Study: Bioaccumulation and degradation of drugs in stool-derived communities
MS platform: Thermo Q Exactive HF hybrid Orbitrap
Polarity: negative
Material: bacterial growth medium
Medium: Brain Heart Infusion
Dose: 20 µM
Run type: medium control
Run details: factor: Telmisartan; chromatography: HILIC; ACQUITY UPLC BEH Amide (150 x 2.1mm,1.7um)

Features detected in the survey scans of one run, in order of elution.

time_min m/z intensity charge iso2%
2.21 232.119 2.2e5 - -
2.21 399.261 2.1e5 - -
2.21 498.257 2.0e5 - -
2.21 407.207 2.0e5 - -
2.21 185.031 1.9e5 - -
2.21 146.045 1.9e5 - -
2.21 83.529 1.8e5 - -
2.21 415.163 1.8e5 - -
2.21 74.536 1.7e5 - -
2.21 216.036 1.7e5 - -
2.21 241.083 1.6e5 - -
2.21 189.030 1.6e5 - -
2.21 172.061 1.6e5 - -
2.21 411.261 1.5e5 - -
2.21 241.119 1.5e5 - -
2.21 504.223 1.4e5 - -
2.21 475.255 1.4e5 - -
2.21 564.260 1.5e6 1 32
2.21 80.974 1.2e6 - -
2.21 687.421 1.0e6 1 -
2.21 210.931 7.4e5 - -
2.21 429.182 5.2e5 - -
2.21 159.845 4.7e5 - -
2.21 132.945 4.6e5 - -
2.21 407.113 4.5e5 - -
2.21 230.153 4.5e5 - -
2.21 183.015 4.4e5 - -
2.21 469.230 4.2e5 - -
2.21 127.025 4.1e5 - -
2.21 289.140 3.3e5 - -
2.21 255.035 2.9e5 - -
2.21 319.094 2.8e5 - -
2.21 135.894 2.7e5 - -
2.21 217.083 2.4e5 - -
2.21 269.037 2.4e5 - -
2.21 293.091 2.3e5 - -
2.21 372.156 2.3e5 - -
2.21 359.146 2.2e5 - -
2.21 285.146 2.2e5 - -
2.21 320.135 2.1e5 - -
2.21 111.008 2.0e5 - -
2.21 246.044 2.0e5 - -
2.21 551.284 2.0e5 - -
2.21 266.129 2.0e5 - -
2.21 254.151 2.0e5 - -
2.21 170.833 1.9e5 - -
2.21 66.284 1.9e5 - -
2.21 66.283 1.9e5 - -
2.21 83.530 1.8e5 - -
2.21 74.535 1.6e5 - -
2.21 156.865 1.5e5 - -
2.22 153.868 1.4e6 - -
2.22 155.865 8.2e5 - -
2.22 417.217 7.4e5 1 -
2.22 453.195 7.4e5 - -
2.22 557.334 5.6e5 - -
2.22 482.298 4.6e5 - -
2.22 272.125 4.1e5 - -
2.22 227.033 3.9e5 - -
2.22 185.165 3.7e5 - -
2.22 285.076 3.4e5 - -
2.22 115.920 2.7e5 - -
2.22 274.141 2.4e5 - -
2.22 236.929 2.1e5 - -
2.22 132.899 1.5e5 - -
2.22 132.029 1.4e5 - -
2.23 290.139 8.1e5 - -
2.23 372.144 5.1e5 - -
2.23 326.115 3.8e5 - -
2.23 261.055 3.4e5 - -
2.23 651.326 3.3e5 - -
2.23 328.113 3.3e5 - -
2.23 292.136 2.8e5 - -
2.23 264.099 2.4e5 - -
2.23 270.146 2.2e5 - -
2.23 374.141 2.1e5 - -
2.23 581.226 1.9e5 - -
2.24 136.891 6.6e5 - -
2.24 368.102 6.5e5 - -
2.24 332.126 5.8e5 - -
2.24 327.135 4.6e5 - -
2.24 363.111 2.4e5 - -
2.24 193.979 2.1e5 - -
2.24 329.127 1.3e6 1 27
2.24 82.971 1.3e6 - -
2.24 70.945 6.3e5 - -
2.24 140.975 5.1e5 - -
2.24 72.942 4.2e5 - -
2.24 142.972 4.2e5 - -
2.24 195.976 3.8e5 - -
2.24 87.972 3.1e5 - -
2.24 89.969 1.9e5 - -
2.24 197.973 1.8e5 - -
2.24 144.969 1.6e5 - -
2.24 252.942 1.4e5 - -
2.24 123.948 1.4e5 - -
2.25 158.045 6.0e5 - -
2.25 215.082 3.6e5 - -
2.25 279.099 3.6e5 - -
2.25 265.083 2.4e5 - -
2.25 226.048 1.6e5 - -
2.25 102.019 1.5e5 - -
2.25 160.061 1.3e5 - -
2.26 200.067 9.4e5 - -
2.26 221.024 7.8e5 - -
2.26 328.094 7.7e5 - -
2.26 170.056 6.4e5 - -
2.26 488.262 6.1e5 - -
2.26 370.154 5.2e5 - -
2.26 290.104 4.4e5 - -
2.26 373.177 4.0e5 - -
2.26 330.167 3.9e5 - -
2.26 228.037 3.0e5 - -
2.26 183.082 2.9e5 - -
2.26 159.029 2.8e5 - -
2.26 164.798 2.3e5 - -
2.26 231.044 1.9e5 - -
2.26 229.083 1.7e5 - -
2.26 199.072 1.4e5 - -
2.26 193.090 1.4e5 - -
2.26 461.169 1.3e5 - -
2.26 405.155 1.5e6 - -
2.26 245.114 1.4e6 - -
2.26 369.178 1.3e6 1 -
2.26 252.057 1.2e6 - -
2.26 205.839 1.1e6 - -
2.26 207.836 9.6e5 - -
2.26 217.030 9.4e5 - -
2.26 300.156 7.4e5 - -
2.26 231.098 7.1e5 - -
2.26 362.186 6.9e5 1 23
2.26 527.192 6.1e5 - -
2.26 167.001 6.1e5 - -
2.26 164.002 6.0e5 - -
2.26 152.002 5.9e5 - -
2.26 247.049 5.6e5 - -
2.26 334.177 5.2e5 - -
2.26 423.181 5.0e5 - -
2.26 407.152 4.9e5 - -
2.26 449.181 3.8e5 - -
2.26 212.056 3.7e5 - -
2.26 483.246 3.7e5 - -
2.26 112.039 3.7e5 - -
2.26 309.109 3.6e5 - -
2.26 265.023 3.5e5 - -
2.26 221.033 3.5e5 - -
2.26 462.246 3.5e5 - -
2.26 322.117 3.4e5 - -
2.26 221.903 3.2e5 - -
2.26 425.193 3.2e5 - -
2.26 254.067 3.1e5 - -
2.26 491.215 3.1e5 - -
2.26 247.076 2.9e5 - -
2.26 247.040 1.7e5 - -
2.26 430.185 1.7e5 - -
2.26 479.264 1.7e5 - -
2.26 403.163 1.6e5 - -
2.26 373.188 1.6e5 - -
2.26 451.178 1.5e5 - -
2.26 443.288 1.4e5 - -
2.27 117.018 1.5e6 - -
2.27 182.031 1.2e6 - -
2.27 366.180 1.0e6 - -
2.27 215.067 6.0e5 - -
2.27 316.151 5.9e5 - -
2.27 466.231 5.9e5 - -
2.27 231.931 4.3e5 - -
2.27 442.231 4.3e5 - -
2.27 495.205 4.0e5 - -
2.27 386.157 3.5e5 - -
2.27 257.114 3.4e5 - -
2.27 132.867 3.2e5 - -
2.27 352.129 3.0e5 - -
2.27 245.078 2.1e5 - -
2.27 433.222 1.9e5 - -
2.27 134.865 1.7e5 - -
2.27 105.018 1.5e5 - -
2.27 400.165 1.4e5 - -
2.28 314.209 1.3e6 - -
2.28 350.948 6.0e5 - -
2.28 457.163 4.4e5 - -
2.28 252.112 2.1e5 - -
2.28 279.012 8.5e5 - -
2.28 120.927 5.7e5 - -
2.28 551.320 5.2e5 1 -
2.28 249.088 5.0e5 - -
2.28 116.050 3.4e5 - -
2.28 95.807 3.3e5 - -
2.28 196.072 2.9e5 - -
2.28 95.809 2.4e5 - -
2.28 415.202 2.3e5 - -
2.28 331.207 1.9e5 - -
2.29 445.129 1.3e6 - -
2.29 238.004 1.2e6 - -
2.29 184.072 9.4e5 - -
2.29 165.068 6.6e5 - -
2.29 241.038 6.5e5 - -
2.29 490.079 5.8e5 - -
2.29 379.162 5.7e5 - -
2.29 208.114 5.0e5 - -
2.29 360.977 4.9e5 - -
2.29 240.001 4.7e5 - -
2.29 210.077 4.3e5 - -
2.29 292.076 3.7e5 - -
2.29 257.162 3.4e5 - -
2.29 164.663 2.4e5 - -
2.29 62.008 2.3e5 - -
2.29 310.002 1.9e5 - -
2.29 456.237 1.7e5 - -
2.30 291.146 1.4e6 1 -
2.30 417.226 1.4e6 1 -
2.30 454.967 5.0e5 - -
2.30 288.084 3.5e5 - -
2.30 342.178 3.5e5 - -
2.30 238.131 2.9e5 - -
2.30 163.482 2.6e5 - -
2.30 405.927 2.4e5 - -
2.30 62.009 2.1e5 - -
2.30 543.190 2.1e5 - -
2.30 551.153 2.1e5 - -
2.30 538.928 1.7e5 - -
2.30 375.108 1.6e5 - -
2.30 618.991 1.4e5 - -
2.30 397.246 7.2e5 1 -
2.30 499.918 7.0e5 - -
2.30 242.078 5.1e5 - -
2.30 431.230 5.1e5 1 -
2.30 583.879 4.3e5 - -
2.30 303.167 3.7e5 - -
2.30 337.152 3.6e5 - -
2.30 410.170 3.5e5 - -
2.30 333.122 2.8e5 - -
2.30 392.194 2.0e5 - -
2.31 363.179 1.0e6 - -
2.31 370.815 3.5e5 - -
2.31 375.060 2.3e5 - -
2.31 667.841 2.2e5 - -
2.31 300.135 1.7e5 - -
2.31 384.154 1.5e5 - -
2.31 245.093 1.4e5 - -
2.32 464.805 1.5e6 1 43
2.32 548.767 1.1e6 1 43
2.32 291.099 1.1e6 1 -
2.32 247.112 6.6e5 1 -
2.32 381.972 6.3e5 - -
2.32 632.729 5.7e5 - -
2.32 425.204 5.3e5 - -
2.32 298.010 5.3e5 - -
2.32 465.933 3.7e5 - -
2.32 549.895 3.3e5 - -
2.32 716.690 2.6e5 - -
2.32 288.851 2.4e5 - -
2.32 372.813 2.3e5 - -
2.32 131.084 2.2e5 - -
2.32 345.086 1.8e5 - -
2.32 551.893 1.8e5 - -
2.32 717.818 1.7e5 - -
2.32 279.084 1.7e5 - -
2.32 282.156 1.6e5 - -
2.32 800.651 1.4e5 - -
2.32 144.045 1.3e5 - -
2.33 261.124 1.3e6 1 -
2.33 299.138 1.0e6 - -
2.33 197.066 8.4e5 - -
2.33 200.067 5.0e5 - -
2.33 170.057 3.3e5 - -
2.33 633.856 3.2e5 - -
2.33 634.727 2.8e5 - -
2.33 224.115 2.7e5 - -
2.33 176.092 2.5e5 - -
2.33 439.220 2.3e5 - -
2.33 538.738 2.1e5 - -
2.33 718.689 1.8e5 - -
2.33 454.777 1.8e5 - -
2.33 468.148 2.3e5 - -
2.33 211.082 1.8e5 - -
2.33 540.736 1.5e5 - -
2.34 243.062 5.8e5 - -
2.34 332.165 4.8e5 1 -
2.34 429.218 4.2e5 - -
2.34 196.947 2.1e5 - -
2.35 311.102 9.6e5 1 8
2.35 318.158 9.6e5 - -
2.35 310.151 7.1e5 1 -
2.35 287.173 4.5e5 - -
2.35 364.163 3.0e5 - -
2.35 498.203 1.5e5 - -
2.35 333.178 4.8e5 - -
2.35 237.099 2.8e5 - -
2.35 395.063 1.8e5 - -
2.36 293.151 6.7e5 - -
2.36 210.125 5.4e5 - -
2.36 185.045 4.3e5 - -
2.36 228.137 2.1e5 - -
2.36 389.194 2.1e5 - -
2.36 260.071 1.7e5 - -
2.36 232.119 1.6e5 - -
2.36 428.251 1.3e5 - -
2.37 344.219 1.4e6 1 -
2.37 229.083 7.8e5 - -
2.37 360.131 6.9e5 - -
2.37 210.088 5.8e5 - -
2.37 357.215 5.6e5 1 -
2.37 364.188 4.9e5 1 -
2.37 448.231 4.7e5 - -
2.37 491.194 4.0e5 1 -
2.37 362.176 3.1e5 - -
2.37 194.012 2.8e5 - -
2.37 123.056 2.0e5 - -
2.37 424.122 2.0e5 - -
2.37 263.117 1.9e5 - -
2.37 218.103 1.8e5 - -
2.37 147.066 1.8e5 - -
2.37 279.099 1.7e5 - -
2.37 239.078 1.7e5 - -
2.37 231.992 1.6e5 - -
2.37 455.288 1.4e5 - -
2.37 359.979 1.4e5 - -
2.37 259.130 1.4e5 - -
2.37 409.165 1.3e5 - -
2.37 477.283 1.3e5 - -
2.38 113.024 1.2e6 1 -
2.38 527.248 1.1e6 1 -
2.38 265.989 1.0e6 - -
2.38 71.013 7.8e5 - -
2.38 143.034 7.4e5 - -
2.38 256.059 7.4e5 - -
2.38 254.067 6.5e5 1 -
2.38 361.107 5.7e5 1 -
2.38 348.160 5.5e5 1 -
2.38 336.170 5.5e5 - -
2.38 401.241 4.9e5 - -
2.38 350.172 4.6e5 - -
2.38 480.257 4.6e5 1 -
2.38 201.088 4.6e5 - -
2.38 406.105 4.4e5 - -
2.38 334.177 4.3e5 - -
2.38 360.099 4.2e5 - -
2.38 61.987 3.9e5 - -
2.38 377.194 3.7e5 - -
2.38 371.230 3.7e5 - -
2.38 267.986 3.6e5 - -
2.38 537.305 3.5e5 - -
2.38 172.061 3.5e5 - -
2.38 131.034 3.3e5 - -
2.38 275.089 3.2e5 - -
2.38 272.125 3.2e5 - -
2.38 220.082 2.9e5 - -
2.38 356.138 2.8e5 - -
2.38 284.071 2.7e5 - -
2.38 454.267 2.6e5 - -
2.38 352.165 2.4e5 - -
2.38 235.072 2.4e5 - -
2.38 180.899 2.3e5 - -
2.38 399.188 2.2e5 - -
2.38 385.246 2.2e5 - -
2.38 274.023 2.2e5 - -
2.38 240.099 2.1e5 - -
2.38 286.141 2.1e5 - -
2.38 338.167 1.9e5 - -
2.38 289.141 1.6e5 - -
2.38 415.256 1.5e5 - -
2.38 652.368 1.4e5 - -
2.38 390.152 1.4e5 - -
2.38 94.980 1.3e5 - -
2.38 266.088 1.0e6 1 -
2.38 545.283 6.4e5 1 -
2.38 189.040 5.6e5 - -
2.38 366.046 5.2e5 - -
2.38 201.124 4.6e5 - -
2.38 313.114 3.7e5 - -
2.38 324.193 3.3e5 - -
2.38 354.126 2.8e5 - -
2.38 501.305 2.6e5 - -
2.38 427.256 2.5e5 - -
2.38 231.098 2.2e5 - -
2.38 94.994 2.0e5 - -
2.38 615.315 2.0e5 - -
2.38 74.024 2.0e5 - -
2.38 174.077 1.9e5 - -
2.38 245.097 1.7e5 - -
2.38 243.146 1.7e5 - -
2.38 429.272 1.6e5 - -
2.38 257.114 1.6e5 - -
2.39 174.040 1.1e6 - -
2.39 296.099 1.0e6 - -
2.39 356.183 8.4e5 - -
2.39 551.284 8.2e5 1 -
2.39 279.135 8.1e5 1 -
2.39 819.427 5.6e5 1 -
2.39 364.128 5.2e5 - -
2.39 241.094 4.9e5 - -
2.39 399.164 4.5e5 - -
2.39 119.010 4.4e5 - -
2.39 387.150 3.8e5 - -
2.39 283.069 3.6e5 - -
2.39 453.236 3.1e5 - -
2.39 395.167 2.9e5 - -
2.39 440.252 1.7e5 - -
2.39 366.125 1.7e5 - -
